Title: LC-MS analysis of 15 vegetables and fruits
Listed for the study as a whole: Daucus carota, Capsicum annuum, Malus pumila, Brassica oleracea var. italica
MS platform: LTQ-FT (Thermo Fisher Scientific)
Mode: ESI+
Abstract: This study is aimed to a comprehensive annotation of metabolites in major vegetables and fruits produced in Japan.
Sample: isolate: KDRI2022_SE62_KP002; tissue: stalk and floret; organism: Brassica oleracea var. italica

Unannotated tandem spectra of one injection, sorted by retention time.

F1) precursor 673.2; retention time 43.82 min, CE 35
<pre>
219.1, 19
220.0, 40
275.1, 10
291.1, 84
437.3, 15
454.3, 9
509.3, 47
511.3, 100
527.2, 62
656.4, 19
</pre>

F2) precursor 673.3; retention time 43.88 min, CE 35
<pre>
220.1, 44
221.0, 20
291.1, 58
292.1, 49
510.3, 44
511.3, 46
512.3, 100
513.3, 41
528.3, 56
657.3, 27
</pre>

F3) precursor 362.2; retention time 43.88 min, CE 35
<pre>
174.1, 13
215.0, 16
287.2, 13
288.1, 19
331.1, 100
344.2, 15
345.2, 32
</pre>

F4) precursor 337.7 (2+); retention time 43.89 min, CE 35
<pre>
146.9, 30
163.0, 85
511.3, 100
512.4, 12
527.3, 38
528.4, 5
</pre>

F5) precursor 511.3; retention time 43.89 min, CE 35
<pre>
163.0, 4
204.0, 24
219.1, 4
220.1, 31
275.2, 77
291.1, 100
349.3, 3
365.3, 4
493.3, 48
494.4, 5
</pre>

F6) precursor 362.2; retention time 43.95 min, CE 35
<pre>
174.0, 14
187.1, 3
215.1, 17
287.1, 13
288.1, 20
331.1, 100
344.1, 14
345.2, 31
</pre>

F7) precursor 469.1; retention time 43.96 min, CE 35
<pre>
178.9, 12
221.0, 4
237.0, 5
264.8, 6
306.1, 6
308.1, 4
323.1, 23
340.1, 100
394.1, 13
451.1, 4
</pre>

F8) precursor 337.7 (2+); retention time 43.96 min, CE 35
<pre>
146.9, 23
162.9, 85
511.3, 100
512.4, 14
527.3, 28
528.3, 4
</pre>

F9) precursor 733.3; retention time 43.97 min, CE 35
<pre>
219.1, 21
220.1, 25
291.2, 92
497.2, 18
509.3, 74
514.4, 9
527.3, 100
571.3, 99
715.4, 10
716.4, 18
</pre>

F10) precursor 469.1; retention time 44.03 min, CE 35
<pre>
162.0, 3
178.9, 10
237.0, 5
265.0, 7
306.1, 5
308.1, 5
323.1, 19
340.0, 100
394.0, 13
</pre>

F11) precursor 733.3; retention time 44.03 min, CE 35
<pre>
219.0, 18
220.2, 27
291.2, 89
497.3, 19
509.3, 81
514.3, 10
527.4, 100
571.3, 92
715.4, 12
716.3, 16
</pre>

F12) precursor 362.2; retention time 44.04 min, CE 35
<pre>
173.9, 12
215.1, 15
287.1, 9
288.2, 17
331.1, 100
344.2, 17
345.1, 26
</pre>

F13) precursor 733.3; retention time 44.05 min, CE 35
<pre>
220.1, 37
291.1, 99
497.3, 24
509.3, 70
510.3, 22
527.3, 98
528.4, 23
571.3, 100
572.3, 32
716.3, 20
</pre>

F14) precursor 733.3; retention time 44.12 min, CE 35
<pre>
219.1, 19
220.1, 30
291.2, 96
497.3, 18
509.3, 70
514.4, 9
527.3, 96
571.3, 100
715.3, 13
716.4, 18
</pre>

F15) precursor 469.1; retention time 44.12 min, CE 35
<pre>
179.0, 11
237.0, 4
264.9, 7
306.0, 5
308.0, 5
323.0, 21
340.0, 100
394.1, 14
451.1, 4
</pre>

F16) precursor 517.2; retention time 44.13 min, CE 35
<pre>
160.9, 7
192.9, 97
337.0, 26
355.1, 100
453.2, 4
</pre>

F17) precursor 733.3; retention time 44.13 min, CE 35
<pre>
219.0, 17
220.1, 33
291.1, 100
497.2, 17
509.3, 68
510.4, 22
527.3, 89
528.4, 30
571.3, 84
572.3, 29
</pre>

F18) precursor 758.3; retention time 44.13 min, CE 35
<pre>
516.9, 100
596.2, 23
636.4, 19
713.3, 30
714.4, 18
724.7, 21
736.9, 27
739.4, 43
740.4, 44
748.8, 38
</pre>

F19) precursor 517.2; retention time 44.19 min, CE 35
<pre>
160.9, 7
193.0, 91
337.0, 26
355.1, 100
</pre>

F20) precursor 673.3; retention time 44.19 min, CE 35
<pre>
219.0, 15
220.1, 32
275.2, 14
291.1, 64
493.3, 11
509.3, 33
511.3, 100
527.3, 53
655.4, 10
656.3, 15
</pre>

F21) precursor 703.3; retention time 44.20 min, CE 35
<pre>
219.0, 25
220.1, 41
291.2, 96
467.3, 16
509.3, 77
523.4, 9
527.3, 84
541.3, 100
685.6, 13
686.4, 13
</pre>

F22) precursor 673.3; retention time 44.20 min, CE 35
<pre>
220.0, 37
291.1, 70
292.2, 17
509.3, 35
510.5, 19
511.3, 100
512.4, 42
527.3, 46
528.4, 17
656.4, 18
</pre>

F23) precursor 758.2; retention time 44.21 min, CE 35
<pre>
355.2, 36
516.8, 68
595.4, 52
637.6, 32
656.4, 32
702.3, 41
709.2, 37
719.5, 39
739.6, 100
740.5, 63
</pre>

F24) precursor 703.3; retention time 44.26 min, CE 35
<pre>
219.1, 21
220.0, 35
291.2, 82
467.3, 18
509.3, 61
523.3, 9
527.3, 72
541.3, 100
685.5, 12
686.4, 16
</pre>

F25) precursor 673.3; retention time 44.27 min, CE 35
<pre>
219.0, 13
220.1, 30
275.3, 12
291.2, 62
437.3, 10
493.4, 12
509.4, 32
511.3, 100
527.3, 49
656.4, 15
</pre>

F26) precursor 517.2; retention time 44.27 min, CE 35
<pre>
160.9, 7
193.0, 98
337.0, 23
355.0, 100
498.9, 5
</pre>

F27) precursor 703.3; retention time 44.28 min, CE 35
<pre>
219.1, 27
220.1, 36
291.2, 100
467.2, 18
509.3, 74
510.3, 28
527.3, 76
528.3, 25
541.3, 95
542.3, 36
</pre>

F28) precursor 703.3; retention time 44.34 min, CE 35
<pre>
219.0, 25
220.0, 36
291.2, 100
305.1, 7
467.2, 19
509.3, 67
527.3, 74
541.3, 94
685.5, 12
686.4, 17
</pre>

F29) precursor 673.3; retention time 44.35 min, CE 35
<pre>
219.1, 15
220.1, 32
275.1, 14
291.2, 71
437.2, 12
493.3, 13
509.4, 38
511.3, 100
527.3, 53
656.4, 14
</pre>

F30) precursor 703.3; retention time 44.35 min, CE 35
<pre>
219.1, 30
220.1, 46
291.1, 99
509.3, 75
510.3, 24
527.3, 73
528.4, 23
541.3, 100
542.4, 30
686.4, 20
</pre>
